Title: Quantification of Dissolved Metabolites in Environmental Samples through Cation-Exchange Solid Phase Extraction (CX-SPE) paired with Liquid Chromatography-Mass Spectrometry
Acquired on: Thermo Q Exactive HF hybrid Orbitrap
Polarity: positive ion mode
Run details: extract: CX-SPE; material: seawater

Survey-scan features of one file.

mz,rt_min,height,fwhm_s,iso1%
132.066,5.75,2.6e4,35,-
452.322,5.75,2.6e4,8,-
370.234,5.75,2.0e4,25,-
493.327,5.75,1.9e4,9,-
224.100,5.77,2.3e4,18,-
435.086,5.77,2.0e4,7,-
148.112,5.78,2.6e4,21,-
145.986,5.78,2.6e4,21,-
208.170,5.78,2.2e4,14,-
217.107,5.78,2.1e4,26,-
385.197,5.78,2.0e4,12,-
340.122,5.80,2.8e4,11,-
388.254,5.80,2.2e4,6,-
106.066,5.80,2.2e4,18,-
136.022,5.81,6.7e4,119,-
384.222,5.81,6.7e4,220,-
105.045,5.83,1.2e5,7,-
391.190,5.83,2.5e4,37,-
126.077,5.83,2.5e4,4,-
220.170,5.83,2.1e4,13,-
82.066,5.83,1.8e4,12,-
250.107,5.83,1.7e4,7,-
209.154,5.84,3.3e4,227,-
79.042,5.84,3.1e4,7,-
139.098,5.84,2.8e4,47,-
108.081,5.84,2.0e4,33,-
175.098,5.84,2.0e4,9,-
283.166,5.84,1.9e4,7,-
240.232,5.84,1.5e4,6,-
179.036,5.86,4.0e4,42,-
297.160,5.86,3.6e4,197,-
407.051,5.86,3.6e4,19,-
512.504,5.86,3.0e4,106,-
294.134,5.86,2.9e4,27,-
663.453,5.86,2.8e4,12,-
195.088,5.86,2.8e4,43,-
261.160,5.86,2.5e4,4,-
150.091,5.86,2.4e4,66,-
178.058,5.86,2.4e4,7,-
135.102,5.86,2.0e4,6,-
